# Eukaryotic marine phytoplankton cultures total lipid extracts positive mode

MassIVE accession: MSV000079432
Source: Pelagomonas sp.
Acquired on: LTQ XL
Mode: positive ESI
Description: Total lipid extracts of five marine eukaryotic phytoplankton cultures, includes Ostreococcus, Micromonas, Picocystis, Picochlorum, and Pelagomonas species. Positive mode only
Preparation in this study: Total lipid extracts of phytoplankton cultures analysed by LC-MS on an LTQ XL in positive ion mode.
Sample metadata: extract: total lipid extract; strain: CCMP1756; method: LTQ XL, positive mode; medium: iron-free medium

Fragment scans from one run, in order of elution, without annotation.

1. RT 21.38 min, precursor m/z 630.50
```text
614.289:12
613.356:100
612.588:38
611.699:5
595.190:24
555.305:14
552.880:3
537.150:8
493.121:4
473.303:5
455.175:5
449.028:4
415.344:4
397.225:4
353.117:4
317.060:4
309.171:9
273.135:15
265.055:9
229.177:11
221.076:5
177.095:3
```

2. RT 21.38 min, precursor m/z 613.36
```text
595.140:100
568.327:15
556.289:12
555.273:60
537.167:49
524.454:24
473.367:22
467.268:17
449.155:17
439.173:12
415.133:15
369.378:12
353.291:26
330.070:12
316.800:12
309.212:27
286.163:12
273.147:49
265.078:52
229.290:34
221.073:18
177.084:19
```

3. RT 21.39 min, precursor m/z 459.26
```text
441.223:14
416.444:2
415.213:100
397.098:9
372.414:5
371.235:69
353.186:31
327.229:21
309.149:38
283.046:16
267.312:9
265.083:35
240.290:3
239.127:13
223.135:7
221.095:55
218.981:6
195.101:2
177.099:96
175.059:12
132.959:91
130.866:3
```

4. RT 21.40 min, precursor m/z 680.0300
```text
669.218:2
663.411:9
662.342:39
661.331:100
646.478:1
643.200:2
623.259:2
619.264:1
618.271:1
617.285:2
605.517:2
573.411:1
555.156:2
536.328:4
535.255:14
497.231:1
467.544:1
353.092:1
335.123:1
292.258:1
291.267:5
265.094:1
```

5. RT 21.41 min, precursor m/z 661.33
```text
617.341:20
606.326:5
605.306:11
573.374:13
535.240:100
511.325:11
491.222:8
467.431:9
447.225:8
423.398:5
385.175:7
353.172:5
343.215:6
341.311:5
335.246:10
309.219:5
291.203:50
265.029:9
255.130:5
235.189:18
221.089:9
209.083:6
```

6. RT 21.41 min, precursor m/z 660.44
```text
643.228:5
642.346:8
641.682:2
617.209:3
475.133:14
461.321:4
460.266:19
459.273:16
416.279:7
415.276:100
397.250:2
371.296:3
353.235:1
327.242:2
309.214:3
283.155:1
265.144:2
229.100:4
221.150:2
```

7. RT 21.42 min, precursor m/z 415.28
```text
397.243:18
371.276:47
353.107:7
327.171:56
311.333:1
309.143:31
283.247:11
267.181:3
265.139:28
239.148:7
223.171:4
221.108:43
219.031:3
195.071:2
179.211:1
177.093:93
175.122:7
161.100:1
132.978:100
130.996:5
117.024:2
```

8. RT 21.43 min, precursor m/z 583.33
```text
573.468:4
539.399:33
495.344:31
451.313:8
415.301:100
407.295:4
397.243:11
371.324:16
363.246:9
353.206:7
327.250:14
309.153:22
301.132:47
283.277:5
265.157:20
257.160:44
223.181:5
221.093:15
213.003:10
194.943:4
177.007:28
175.041:4
```

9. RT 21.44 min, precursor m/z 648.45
```text
632.426:9
631.320:100
621.248:4
617.252:3
616.248:6
615.223:13
604.416:3
603.277:7
587.278:5
556.199:6
555.191:10
554.218:16
553.431:2
543.368:3
530.004:22
491.356:5
462.406:2
437.187:3
371.835:2
354.009:22
349.115:5
305.305:6
```

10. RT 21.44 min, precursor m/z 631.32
```text
613.319:7
587.378:21
543.354:25
499.235:6
491.329:47
447.087:7
403.267:17
349.190:32
331.238:18
309.306:8
305.254:100
303.244:7
299.197:18
279.050:14
265.056:8
261.313:35
255.156:7
235.037:19
221.108:10
217.104:8
209.149:8
191.049:10
```

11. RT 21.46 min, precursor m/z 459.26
```text
444.088:2
441.086:20
415.321:61
397.379:10
371.278:67
355.255:3
353.172:25
327.204:23
311.170:2
309.189:24
283.170:12
267.000:4
265.054:50
239.220:14
223.120:13
221.115:49
219.088:9
177.115:100
175.093:9
161.029:4
133.019:90
130.957:8
```

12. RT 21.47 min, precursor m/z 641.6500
```text
625.300:13
623.220:43
622.299:59
597.255:26
596.219:55
595.239:13
594.246:14
581.283:22
580.227:35
578.255:22
565.271:11
564.309:21
563.270:26
562.222:25
546.288:19
537.344:11
536.287:22
522.359:11
521.271:32
520.258:83
519.230:71
518.245:100
```
